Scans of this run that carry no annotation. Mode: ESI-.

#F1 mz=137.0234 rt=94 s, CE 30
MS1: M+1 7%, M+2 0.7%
93.0334;100
137.0234;31

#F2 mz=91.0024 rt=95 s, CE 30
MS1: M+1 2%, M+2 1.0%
63.2546;100
64.0809;90
64.7023;100
74.3307;83
82.0717;78

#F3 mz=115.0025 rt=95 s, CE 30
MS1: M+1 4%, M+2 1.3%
71.0126;100
115.0026;10

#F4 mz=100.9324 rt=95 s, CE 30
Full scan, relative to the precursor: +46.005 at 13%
59.0124;3
71.0122;1
73.0282;2
100.9324;100

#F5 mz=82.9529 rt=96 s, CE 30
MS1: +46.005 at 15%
66.9579;8
82.9529;100

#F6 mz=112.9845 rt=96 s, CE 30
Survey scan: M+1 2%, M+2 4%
68.9945;100

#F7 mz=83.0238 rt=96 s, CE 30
66.9579;44
83.0238;100

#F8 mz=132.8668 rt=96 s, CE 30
71.0125;2
115.0027;5
132.8668;100

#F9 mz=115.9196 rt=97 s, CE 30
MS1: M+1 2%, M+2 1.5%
71.0122;24
72.0158;100
115.9197;57

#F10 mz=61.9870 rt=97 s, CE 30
61.9870;100

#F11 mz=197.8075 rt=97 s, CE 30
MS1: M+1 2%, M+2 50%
160.8412;33
162.8383;89
197.8075;100

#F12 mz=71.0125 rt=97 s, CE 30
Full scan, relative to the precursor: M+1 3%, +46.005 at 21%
53.0019;3
71.0126;100

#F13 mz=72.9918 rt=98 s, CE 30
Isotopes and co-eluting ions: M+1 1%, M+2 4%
54.5797;6
72.9919;100

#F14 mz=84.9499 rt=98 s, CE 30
68.9550;7
84.9499;100

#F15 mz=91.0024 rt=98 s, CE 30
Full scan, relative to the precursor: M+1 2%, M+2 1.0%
50.6961;100
60.4559;90

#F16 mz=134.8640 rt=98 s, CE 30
89.9179;1
132.9353;1
134.8643;100

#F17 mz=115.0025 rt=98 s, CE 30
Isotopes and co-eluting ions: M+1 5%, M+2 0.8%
71.0126;100
115.0023;9

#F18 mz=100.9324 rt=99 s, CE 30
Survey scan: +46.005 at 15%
59.0127;4
73.0280;3
100.9324;100

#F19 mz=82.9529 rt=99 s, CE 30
66.9579;7
82.9529;100

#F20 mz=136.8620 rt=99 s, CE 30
93.0338;4
93.0445;7
136.8618;100

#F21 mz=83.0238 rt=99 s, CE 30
66.9579;62
83.0238;100

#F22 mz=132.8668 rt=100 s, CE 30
132.8425;1
132.8668;100
132.8979;1

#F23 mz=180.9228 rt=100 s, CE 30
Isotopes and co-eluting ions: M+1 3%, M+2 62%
83.0238;100
112.9214;17
138.9124;4
180.9229;55

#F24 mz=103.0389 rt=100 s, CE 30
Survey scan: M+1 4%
73.0282;100
103.0389;14

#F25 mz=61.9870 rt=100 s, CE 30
61.9870;100

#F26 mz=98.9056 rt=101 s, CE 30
53.9774;1
71.0125;7
98.9056;100

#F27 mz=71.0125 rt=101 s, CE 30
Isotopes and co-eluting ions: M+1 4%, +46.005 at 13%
71.0126;100

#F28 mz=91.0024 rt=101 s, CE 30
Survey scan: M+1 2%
53.8075;100
61.6222;87
62.7061;99

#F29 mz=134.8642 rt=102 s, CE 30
134.8643;100
134.8927;4

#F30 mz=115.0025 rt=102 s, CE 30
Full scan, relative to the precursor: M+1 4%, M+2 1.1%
71.0125;100
115.0027;10

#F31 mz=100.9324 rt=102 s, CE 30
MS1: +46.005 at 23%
59.0126;2
73.0284;8
100.9324;100

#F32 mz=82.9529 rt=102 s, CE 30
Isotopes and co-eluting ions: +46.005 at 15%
66.9579;8
82.9529;100

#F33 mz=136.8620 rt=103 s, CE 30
93.0446;89
136.8618;100

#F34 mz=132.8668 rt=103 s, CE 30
71.0126;1
115.0027;3
132.8668;100

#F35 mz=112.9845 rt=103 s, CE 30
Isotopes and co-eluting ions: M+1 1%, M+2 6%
68.9945;100
77.8374;5
103.6872;6
107.5905;5

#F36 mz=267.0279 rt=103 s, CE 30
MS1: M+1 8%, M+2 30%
115.0023;27
134.0363;13
149.0598;15
151.1121;4
175.0241;100
179.1065;4
231.0508;13
267.0270;12

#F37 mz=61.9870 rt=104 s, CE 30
61.9870;100

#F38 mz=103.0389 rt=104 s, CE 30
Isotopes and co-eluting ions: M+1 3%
73.0282;100
103.0389;7

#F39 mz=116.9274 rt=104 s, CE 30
71.0124;2
73.0283;2
99.9246;20
116.9274;100

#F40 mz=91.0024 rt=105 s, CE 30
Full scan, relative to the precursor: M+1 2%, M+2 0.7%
50.6472;100
76.8140;97

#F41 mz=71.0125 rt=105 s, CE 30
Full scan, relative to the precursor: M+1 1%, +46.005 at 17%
53.0017;2
54.6002;2
71.0126;100

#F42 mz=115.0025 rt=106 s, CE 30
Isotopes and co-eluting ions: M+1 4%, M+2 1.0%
71.0126;100
115.0028;9

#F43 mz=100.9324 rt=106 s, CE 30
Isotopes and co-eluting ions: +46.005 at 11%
67.0668;1
73.0280;2
100.9324;100

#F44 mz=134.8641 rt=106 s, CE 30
131.0572;1
134.8643;100

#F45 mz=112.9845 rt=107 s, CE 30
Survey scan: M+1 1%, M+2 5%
68.9944;100
79.4130;6
84.8575;6

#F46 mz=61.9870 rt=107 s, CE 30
61.9870;100

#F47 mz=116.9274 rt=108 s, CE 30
71.0488;1
73.0280;2
99.9245;18
116.9274;100

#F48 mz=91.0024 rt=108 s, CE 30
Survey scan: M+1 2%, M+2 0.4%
66.3744;86
67.2528;100

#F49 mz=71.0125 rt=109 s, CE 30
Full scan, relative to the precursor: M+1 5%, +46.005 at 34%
53.0019;4
64.1885;3
71.0125;100

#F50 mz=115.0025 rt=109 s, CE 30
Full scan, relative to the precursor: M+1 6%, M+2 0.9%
71.0125;100
115.0030;11

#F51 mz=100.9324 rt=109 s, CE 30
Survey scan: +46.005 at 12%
73.0283;2
100.9324;100

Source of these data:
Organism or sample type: Arabidopsis thaliana
Mass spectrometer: Thermo Q Exactive HF hybrid Orbitrap
Material: plant tissue
Method: HILIC amide, negative mode
Study: Arabidopsis Nit1 knockout metabolomics
Accession: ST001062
